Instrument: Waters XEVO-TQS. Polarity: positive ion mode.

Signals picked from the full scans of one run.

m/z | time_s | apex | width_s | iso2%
182.107 | 54 | 3.2e7 | 13 | -
216.861 | 54 | 3.2e7 | 32 | -
227.678 | 54 | 3.1e7 | 19 | -
182.043 | 54 | 3.1e7 | 13 | -
123.990 | 54 | 3.1e7 | 13 | -
142.231 | 54 | 3.0e7 | 13 | -
181.915 | 54 | 3.0e7 | 13 | -
144.088 | 54 | 3.0e7 | 19 | -
181.851 | 54 | 3.0e7 | 13 | -
304.996 | 54 | 2.9e7 | 25 | -
181.787 | 54 | 2.9e7 | 13 | -
123.926 | 54 | 2.9e7 | 13 | -
123.862 | 54 | 2.8e7 | 13 | -
182.683 | 54 | 2.8e7 | 16 | -
436.783 | 54 | 2.8e7 | 22 | -
124.182 | 54 | 2.8e7 | 13 | -
226.014 | 54 | 2.8e7 | 9 | -
225.886 | 54 | 2.8e7 | 13 | -
182.235 | 54 | 2.7e7 | 16 | -
181.723 | 54 | 2.6e7 | 13 | -
228.190 | 54 | 2.5e7 | 13 | -
182.171 | 54 | 2.5e7 | 13 | -
304.740 | 54 | 2.5e7 | 35 | -
307.301 | 54 | 2.5e7 | 19 | -
141.527 | 54 | 2.5e7 | 13 | -
144.152 | 54 | 2.4e7 | 19 | -
124.246 | 54 | 2.3e7 | 13 | -
304.804 | 54 | 2.3e7 | 22 | -
227.550 | 54 | 2.3e7 | 19 | -
144.024 | 54 | 2.3e7 | 19 | -
201.244 | 54 | 2.2e7 | 13 | -
246.944 | 54 | 2.2e7 | 16 | -
200.540 | 54 | 2.2e7 | 16 | -
123.734 | 54 | 2.2e7 | 13 | -
164.953 | 54 | 2.1e7 | 13 | -
164.697 | 54 | 2.0e7 | 19 | -
123.670 | 54 | 1.9e7 | 13 | -
345.960 | 54 | 1.9e7 | 25 | -
165.209 | 54 | 1.9e7 | 19 | -
143.127 | 54 | 1.8e7 | 22 | -
158.361 | 54 | 1.8e7 | 22 | -
181.659 | 54 | 1.8e7 | 13 | -
245.920 | 54 | 1.7e7 | 25 | -
199.836 | 54 | 1.7e7 | 19 | -
165.145 | 54 | 1.7e7 | 19 | -
123.606 | 54 | 1.7e7 | 22 | -
345.896 | 54 | 1.6e7 | 22 | -
165.721 | 54 | 1.6e7 | 9 | -
346.088 | 54 | 1.5e7 | 25 | -
143.703 | 54 | 1.5e7 | 13 | -
165.593 | 54 | 1.5e7 | 16 | -
166.169 | 54 | 1.4e7 | 13 | -
297.892 | 60 | 9.4e6 | 79 | -
297.700 | 60 | 8.3e6 | 66 | -
297.572 | 60 | 7.7e6 | 66 | -
256.929 | 60 | 6.7e6 | 54 | -
297.508 | 60 | 6.6e6 | 57 | -
298.084 | 60 | 6.3e6 | 70 | -
297.764 | 63 | 1.1e7 | 32 | -
97.492 | 63 | 7.1e6 | 60 | -
256.865 | 63 | 7.0e6 | 25 | -
211.101 | 73 | 1.6e7 | 28 | -
144.856 | 73 | 1.6e7 | 57 | -
211.165 | 73 | 1.4e7 | 35 | -
251.680 | 73 | 1.2e7 | 47 | -
211.229 | 73 | 1.1e7 | 35 | -
251.488 | 73 | 1.0e7 | 41 | -
251.424 | 73 | 7.0e6 | 28 | -
157.401 | 73 | 6.5e6 | 57 | -
186.971 | 73 | 6.0e6 | 25 | -
210.909 | 76 | 1.9e7 | 35 | -
211.037 | 76 | 1.7e7 | 35 | -
251.744 | 76 | 1.4e7 | 44 | -
227.934 | 76 | 9.4e6 | 51 | -
210.461 | 76 | 8.4e6 | 44 | -
251.808 | 79 | 1.6e7 | 41 | -
144.536 | 79 | 1.4e7 | 54 | -
309.925 | 79 | 8.1e6 | 44 | -
139.351 | 79 | 7.0e6 | 73 | -
310.053 | 82 | 7.4e6 | 41 | -
163.673 | 82 | 6.8e6 | 82 | -
309.733 | 85 | 6.4e6 | 41 | -
368.425 | 85 | 6.3e6 | 16 | -
309.669 | 85 | 6.1e6 | 41 | -
310.117 | 89 | 7.2e6 | 41 | -
309.541 | 89 | 6.7e6 | 38 | -
226.014 | 89 | 6.1e6 | 13 | -
306.853 | 92 | 1.7e7 | 47 | -
304.036 | 92 | 8.6e6 | 32 | -
225.886 | 92 | 6.8e6 | 28 | -
226.142 | 92 | 6.7e6 | 25 | -
156.761 | 92 | 6.1e6 | 63 | -
332.839 | 95 | 2.0e7 | 38 | -
307.109 | 95 | 1.7e7 | 51 | -
333.479 | 95 | 1.7e7 | 32 | -
303.844 | 95 | 8.6e6 | 32 | -
303.972 | 95 | 8.6e6 | 35 | -
304.868 | 95 | 8.0e6 | 38 | -
305.188 | 95 | 7.5e6 | 28 | -
304.996 | 95 | 7.3e6 | 38 | -
